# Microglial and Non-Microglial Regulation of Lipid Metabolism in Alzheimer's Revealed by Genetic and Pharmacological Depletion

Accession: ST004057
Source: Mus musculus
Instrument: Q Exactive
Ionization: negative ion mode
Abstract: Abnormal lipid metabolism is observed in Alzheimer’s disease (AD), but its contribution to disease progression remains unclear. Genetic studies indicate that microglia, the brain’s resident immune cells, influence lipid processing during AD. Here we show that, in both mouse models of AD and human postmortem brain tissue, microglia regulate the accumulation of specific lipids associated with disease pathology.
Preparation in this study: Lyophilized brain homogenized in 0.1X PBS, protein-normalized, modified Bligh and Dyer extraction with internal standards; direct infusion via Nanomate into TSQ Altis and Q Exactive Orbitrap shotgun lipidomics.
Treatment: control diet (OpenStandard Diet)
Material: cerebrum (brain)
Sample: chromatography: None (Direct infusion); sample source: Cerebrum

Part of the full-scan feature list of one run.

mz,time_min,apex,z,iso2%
774.526,3.76,1.8e4,-,-
551.953,3.76,1.5e4,-,-
657.520,3.76,1.4e4,-,-
859.426,3.76,1.4e4,-,-
624.298,3.76,1.2e4,-,-
696.477,3.76,1.1e4,-,-
725.257,3.76,1.1e4,-,-
750.934,3.77,1.8e4,-,-
940.945,3.77,1.3e4,-,-
824.957,3.77,1.1e4,2,-
805.539,3.77,1.1e4,-,-
666.342,3.77,1.6e4,-,-
793.434,3.77,1.5e4,-,-
603.270,3.77,1.4e4,-,-
683.468,3.77,1.3e4,-,-
714.369,3.77,1.2e4,-,-
874.954,3.77,1.1e4,-,-
993.924,3.77,1.1e4,-,-
870.556,3.77,8.4e3,-,-
639.297,3.78,1.3e4,-,-
818.579,3.78,1.3e4,-,-
936.838,3.78,1.3e4,-,-
729.541,3.78,1.3e4,-,-
844.530,3.78,1.3e4,-,-
594.960,3.79,1.6e4,-,-
849.638,3.80,1.4e4,-,-
695.461,3.80,1.3e4,-,-
792.951,3.80,1.2e4,-,-
787.851,3.80,9.0e3,-,-
942.942,3.81,1.5e4,-,-
712.985,3.81,1.4e4,-,-
942.418,3.81,1.4e4,-,-
842.544,3.81,1.3e4,-,-
802.955,3.81,1.3e4,-,-
860.524,3.81,1.1e4,-,-
841.498,3.82,2.0e4,-,-
725.433,3.82,1.6e4,-,-
601.406,3.83,2.0e4,-,-
603.320,3.83,1.4e4,-,-
828.509,3.83,1.3e4,-,-
